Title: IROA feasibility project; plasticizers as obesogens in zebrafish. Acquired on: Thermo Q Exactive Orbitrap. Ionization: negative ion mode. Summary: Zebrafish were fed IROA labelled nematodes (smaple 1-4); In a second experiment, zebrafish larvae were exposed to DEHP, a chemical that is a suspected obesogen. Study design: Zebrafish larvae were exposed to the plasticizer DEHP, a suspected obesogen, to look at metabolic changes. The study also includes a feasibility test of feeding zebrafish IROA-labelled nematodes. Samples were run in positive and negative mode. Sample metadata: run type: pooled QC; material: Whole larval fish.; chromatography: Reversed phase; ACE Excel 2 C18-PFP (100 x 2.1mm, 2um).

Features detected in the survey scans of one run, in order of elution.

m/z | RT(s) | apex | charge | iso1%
718.486 | 41 | 1.3e5 | - | -
524.639 | 41 | 1.3e5 | - | -
626.572 | 41 | 1.3e5 | - | -
494.594 | 41 | 1.2e5 | - | -
728.514 | 41 | 1.1e5 | - | -
626.481 | 41 | 1.1e5 | - | -
314.772 | 41 | 1.0e5 | - | -
490.644 | 41 | 9.2e4 | - | -
424.745 | 41 | 9.0e4 | - | -
372.731 | 41 | 9.0e4 | - | -
310.777 | 42 | 5.4e5 | - | -
478.707 | 42 | 4.2e5 | - | -
308.780 | 42 | 4.1e5 | - | -
480.705 | 42 | 4.0e5 | - | -
238.842 | 42 | 3.7e5 | - | -
596.621 | 42 | 3.5e5 | - | -
298.798 | 42 | 3.4e5 | - | -
494.683 | 42 | 3.3e5 | - | -
164.910 | 42 | 3.0e5 | - | -
594.623 | 42 | 2.9e5 | - | -
610.601 | 42 | 2.5e5 | - | -
366.740 | 42 | 2.4e5 | - | -
418.754 | 42 | 2.4e5 | - | -
614.593 | 42 | 2.2e5 | - | -
554.640 | 42 | 2.0e5 | - | -
436.725 | 42 | 2.0e5 | - | -
142.012 | 42 | 1.9e5 | - | -
376.767 | 42 | 1.8e5 | - | -
438.722 | 42 | 1.4e5 | - | -
199.033 | 42 | 1.3e5 | - | -
556.634 | 42 | 1.2e5 | - | -
846.423 | 42 | 1.2e5 | - | -
498.677 | 42 | 1.1e5 | - | -
844.431 | 42 | 8.3e4 | - | -
600.616 | 42 | 8.0e4 | - | -
163.991 | 42 | 7.7e4 | - | -
244.877 | 42 | 5.7e5 | - | -
191.995 | 42 | 4.9e5 | - | -
360.795 | 42 | 4.4e5 | - | -
306.829 | 42 | 4.2e5 | - | -
420.751 | 42 | 3.9e5 | - | -
422.748 | 42 | 3.4e5 | - | -
316.947 | 42 | 3.2e5 | - | -
312.774 | 42 | 3.0e5 | - | -
364.788 | 42 | 3.0e5 | - | -
612.596 | 42 | 2.9e5 | - | -
538.666 | 42 | 2.7e5 | - | -
476.712 | 42 | 2.3e5 | - | -
496.681 | 42 | 2.3e5 | - | -
606.649 | 42 | 2.2e5 | - | -
472.763 | 42 | 2.2e5 | - | -
604.654 | 42 | 2.1e5 | - | -
548.693 | 42 | 1.7e5 | - | -
622.626 | 42 | 1.7e5 | - | -
504.711 | 42 | 1.6e5 | - | -
482.702 | 42 | 1.6e5 | - | -
470.766 | 42 | 1.6e5 | - | -
620.625 | 42 | 1.6e5 | - | -
250.822 | 42 | 1.5e5 | - | -
552.640 | 42 | 1.5e5 | - | -
434.728 | 42 | 1.4e5 | - | -
672.550 | 42 | 1.3e5 | - | -
492.685 | 42 | 1.2e5 | - | -
322.804 | 42 | 1.1e5 | - | -
534.668 | 42 | 1.1e5 | - | -
592.627 | 42 | 1.1e5 | - | -
588.677 | 42 | 9.8e4 | - | -
532.719 | 42 | 9.3e4 | - | -
602.658 | 42 | 8.9e4 | - | -
502.715 | 42 | 8.4e4 | - | -
640.599 | 42 | 7.2e4 | - | -
306.918 | 42 | 4.6e5 | - | -
354.848 | 42 | 4.4e5 | - | -
312.863 | 42 | 4.3e5 | - | -
356.846 | 42 | 4.2e5 | - | -
246.874 | 42 | 4.1e5 | - | -
314.862 | 42 | 3.7e5 | - | -
240.928 | 42 | 3.5e5 | - | -
372.820 | 42 | 3.4e5 | - | -
488.736 | 42 | 3.1e5 | - | -
370.824 | 42 | 2.8e5 | - | -
430.779 | 42 | 2.5e5 | - | -
378.765 | 42 | 2.4e5 | - | -
414.803 | 42 | 2.3e5 | - | -
364.878 | 42 | 2.3e5 | - | -
318.809 | 42 | 2.1e5 | - | -
320.805 | 42 | 2.1e5 | - | -
254.905 | 42 | 2.1e5 | - | -
252.819 | 42 | 2.0e5 | - | -
490.735 | 42 | 2.0e5 | - | -
428.780 | 42 | 2.0e5 | - | -
486.739 | 42 | 1.9e5 | - | -
176.889 | 42 | 1.8e5 | - | -
412.807 | 42 | 1.6e5 | - | -
474.761 | 42 | 1.6e5 | - | -
432.774 | 42 | 1.6e5 | - | -
358.843 | 42 | 1.5e5 | - | -
438.810 | 42 | 1.4e5 | - | -
446.754 | 42 | 1.4e5 | - | -
482.791 | 42 | 1.4e5 | - | -
